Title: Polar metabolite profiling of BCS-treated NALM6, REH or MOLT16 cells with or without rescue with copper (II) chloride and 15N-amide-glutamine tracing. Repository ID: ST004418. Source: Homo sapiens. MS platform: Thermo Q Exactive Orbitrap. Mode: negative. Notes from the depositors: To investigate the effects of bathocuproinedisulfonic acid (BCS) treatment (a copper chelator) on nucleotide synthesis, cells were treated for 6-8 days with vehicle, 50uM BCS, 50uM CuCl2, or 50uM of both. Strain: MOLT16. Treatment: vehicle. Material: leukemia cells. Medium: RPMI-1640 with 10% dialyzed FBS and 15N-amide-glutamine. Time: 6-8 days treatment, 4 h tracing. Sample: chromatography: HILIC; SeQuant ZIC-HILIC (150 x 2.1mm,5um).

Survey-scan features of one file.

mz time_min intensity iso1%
209.031 10.60 5.5e6 6
245.972 10.60 2.5e6 8
163.026 10.63 2.5e7 6
147.031 10.63 2.3e7 5
129.021 10.63 2.2e7 6
105.020 10.63 7.4e6 -
99.009 10.63 3.1e6 -
87.009 10.73 3.6e6 -
133.016 10.78 2.2e7 5
105.020 10.78 2.2e7 3
94.981 10.78 1.2e7 -
75.009 10.78 6.1e6 2
111.010 10.78 6.0e6 -
177.005 10.78 4.0e6 -
179.057 10.80 8.9e6 7
395.027 10.80 3.2e6 14
377.018 10.80 2.9e6 11
363.002 10.82 2.8e6 14
394.966 10.93 2.6e7 16
393.013 10.93 1.1e7 12
173.010 10.93 5.3e6 6
407.028 10.93 4.7e6 13
425.039 10.93 3.9e6 16
392.017 10.93 2.7e6 -
105.020 11.02 4.7e6 -
175.026 11.05 3.9e7 6
415.038 11.07 4.3e6 16
437.019 11.07 3.0e6 17
135.037 11.07 2.6e6 -
263.476 11.10 9.5e6 21
426.022 11.10 3.8e6 10
306.986 11.10 3.0e6 -
505.989 11.12 2.1e7 12
527.959 11.12 7.7e6 28
565.049 11.12 4.4e6 27
135.032 11.12 3.5e8 5
207.016 11.12 8.3e7 7
735.981 11.12 3.4e6 34
456.994 11.12 3.3e6 -
363.069 11.12 2.6e6 13
423.023 11.17 1.5e8 14
422.028 11.17 3.8e7 -
111.010 11.22 4.5e6 -
88.988 11.22 3.5e6 -
105.020 11.32 4.8e6 -
75.009 11.42 3.3e6 -
94.981 11.44 6.8e6 -
422.039 11.52 4.4e6 -
119.000 11.57 1.2e7 3
335.007 11.57 6.5e6 10
128.001 11.57 2.8e6 -
145.016 11.59 5.1e6 6
404.029 11.59 2.7e6 14
425.039 11.74 1.3e7 14
424.043 11.74 3.3e6 -
313.005 11.76 2.9e6 6
165.042 11.79 8.2e7 6
209.031 11.79 4.2e7 7
88.988 11.79 1.3e7 -
427.054 11.79 1.3e7 13
147.031 11.79 4.1e6 6
426.058 11.79 3.3e6 -
307.012 11.86 1.1e7 9
88.988 11.89 7.9e7 2
306.016 11.89 3.0e6 -
220.940 11.93 7.7e6 4
298.917 11.94 4.2e6 -
148.956 11.94 3.0e6 -
364.053 11.94 2.7e6 14
88.988 12.01 6.4e7 -
205.000 12.11 9.1e6 7
94.981 12.14 6.5e6 -
482.962 12.18 3.0e6 -
154.016 12.29 7.3e6 7
191.021 12.36 6.0e6 8
207.016 12.36 4.3e6 7
175.026 12.59 2.1e7 6
135.032 12.59 3.5e6 -
124.000 12.67 9.3e6 -
152.991 12.72 8.6e6 6
197.988 12.74 2.7e8 7
153.998 12.74 7.3e7 6
124.000 12.74 1.1e7 7
106.997 12.74 5.1e6 9
122.993 12.74 3.8e6 7
213.983 12.82 3.8e6 8
94.981 12.87 6.3e6 -
116.985 13.07 2.4e7 3
361.042 13.22 4.1e6 16
94.981 13.30 6.0e6 -
189.005 13.38 9.1e6 7
94.981 13.38 6.0e6 -
347.026 13.48 4.2e6 13
198.005 13.53 3.7e6 8
94.981 13.66 5.7e6 -
127.005 13.73 4.3e6 6
94.981 13.76 5.8e6 -
175.026 13.81 1.5e7 7
320.063 13.94 7.0e6 12
302.053 13.94 3.4e6 12
